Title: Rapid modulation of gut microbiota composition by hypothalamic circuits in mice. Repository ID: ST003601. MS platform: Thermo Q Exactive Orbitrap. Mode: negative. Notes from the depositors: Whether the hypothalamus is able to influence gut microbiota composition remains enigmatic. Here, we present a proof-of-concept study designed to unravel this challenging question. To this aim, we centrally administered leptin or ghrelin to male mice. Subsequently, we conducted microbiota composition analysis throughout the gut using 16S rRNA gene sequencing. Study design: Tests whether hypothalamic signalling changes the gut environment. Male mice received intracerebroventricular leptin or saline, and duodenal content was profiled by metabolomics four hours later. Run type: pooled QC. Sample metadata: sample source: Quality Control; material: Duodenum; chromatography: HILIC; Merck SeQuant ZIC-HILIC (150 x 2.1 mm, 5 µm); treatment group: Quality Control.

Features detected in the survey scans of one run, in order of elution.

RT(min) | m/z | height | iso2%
15.22 | 155.0474 | 1.9e5 | -
15.22 | 248.9218 | 1.8e5 | -
15.22 | 249.9422 | 6.5e4 | -
15.22 | 154.9199 | 5.5e4 | -
15.22 | 226.0653 | 4.7e4 | -
15.22 | 182.9773 | 4.6e4 | -
15.22 | 116.9084 | 4.2e4 | -
15.22 | 283.2643 | 2.8e4 | -
15.28 | 286.1881 | 1.9e5 | -
15.28 | 159.9730 | 7.3e4 | -
15.33 | 90.9814 | 4.0e5 | -
15.33 | 91.0279 | 3.0e5 | -
15.33 | 324.1677 | 1.2e5 | -
15.33 | 144.9245 | 4.6e4 | -
15.33 | 156.0063 | 3.2e4 | -
15.33 | 141.0205 | 3.0e4 | -
15.38 | 380.1213 | 1.4e5 | -
15.38 | 136.8643 | 1.2e5 | -
15.38 | 142.0520 | 8.5e4 | -
15.38 | 157.0376 | 3.9e4 | -
15.38 | 90.9114 | 3.5e4 | -
15.44 | 96.0099 | 6.4e4 | -
15.44 | 126.0209 | 5.2e4 | -
15.44 | 364.0392 | 2.5e4 | -
15.49 | 68.9958 | 4.5e5 | -
15.49 | 90.9810 | 3.9e5 | -
15.49 | 182.9978 | 1.3e5 | -
15.49 | 88.0045 | 6.3e4 | -
15.49 | 226.9966 | 3.7e4 | -
15.49 | 146.9244 | 3.1e4 | -
15.49 | 158.0468 | 2.8e4 | -
15.55 | 91.0280 | 2.8e5 | -
15.55 | 359.2299 | 1.1e5 | -
15.55 | 354.1785 | 9.6e4 | -
15.55 | 125.0368 | 4.1e4 | -
15.55 | 326.9034 | 3.2e4 | -
15.60 | 258.1820 | 4.9e5 | -
15.60 | 315.2040 | 1.9e5 | -
15.60 | 62.9853 | 4.4e4 | -
15.60 | 444.1849 | 4.0e4 | -
15.60 | 162.9411 | 3.8e4 | -
15.60 | 152.9970 | 3.2e4 | -
15.65 | 164.9580 | 9.9e4 | -
15.65 | 130.9585 | 9.2e4 | -
15.65 | 136.0357 | 6.2e4 | -
15.65 | 61.9865 | 4.4e4 | -
15.65 | 236.0051 | 3.4e4 | -
15.65 | 197.8904 | 2.8e4 | -
15.70 | 162.8402 | 3.6e5 | -
15.70 | 116.9299 | 1.1e5 | -
15.70 | 164.8371 | 1.1e5 | -
15.70 | 214.8804 | 1.0e5 | -
15.70 | 102.9577 | 9.7e4 | -
15.70 | 130.0633 | 8.0e4 | -
15.70 | 194.9248 | 3.7e4 | -
15.70 | 313.2386 | 3.3e4 | -
15.76 | 160.8430 | 3.7e5 | -
15.76 | 189.8588 | 2.5e5 | -
15.76 | 381.1894 | 1.2e5 | -
15.76 | 180.9739 | 1.1e5 | -
15.76 | 372.2257 | 6.1e4 | -
15.76 | 159.8797 | 4.6e4 | -
15.76 | 191.8560 | 4.6e4 | -
15.76 | 175.9696 | 3.8e4 | -
15.76 | 171.0786 | 3.5e4 | -
15.76 | 297.2437 | 3.2e4 | -
15.76 | 224.9208 | 2.9e4 | -
15.76 | 158.8478 | 2.4e4 | -
15.81 | 253.1305 | 7.0e5 | -
15.81 | 158.9796 | 5.5e5 | 16
15.81 | 187.8617 | 3.7e5 | -
15.81 | 129.9769 | 3.5e5 | -
15.81 | 316.1264 | 2.1e5 | -
15.81 | 254.0152 | 9.0e4 | -
15.81 | 174.0029 | 7.8e4 | -
15.81 | 180.9006 | 5.8e4 | -
15.81 | 210.9322 | 5.6e4 | -
15.81 | 115.0161 | 4.6e4 | -
15.81 | 236.9535 | 4.4e4 | -
15.81 | 69.0094 | 3.9e4 | -
15.81 | 220.9627 | 3.7e4 | -
15.81 | 161.8769 | 2.5e4 | -
15.81 | 172.9422 | 2.2e4 | -
15.87 | 235.9538 | 3.8e5 | -
15.87 | 345.2145 | 1.7e5 | -
15.87 | 208.9350 | 1.0e5 | -
15.87 | 157.0128 | 9.1e4 | -
15.87 | 226.9665 | 7.8e4 | -
15.87 | 82.9466 | 6.9e4 | -
15.87 | 110.9865 | 6.8e4 | -
15.87 | 208.9741 | 6.4e4 | -
15.87 | 248.9604 | 5.6e4 | -
15.87 | 194.0830 | 4.9e4 | -
15.87 | 170.8717 | 4.4e4 | -
15.87 | 130.9848 | 4.3e4 | -
15.87 | 185.8666 | 4.0e4 | -
15.87 | 453.2857 | 4.0e4 | -
15.87 | 148.9712 | 3.9e4 | -
15.87 | 216.8773 | 3.6e4 | -
15.87 | 237.9504 | 3.6e4 | -
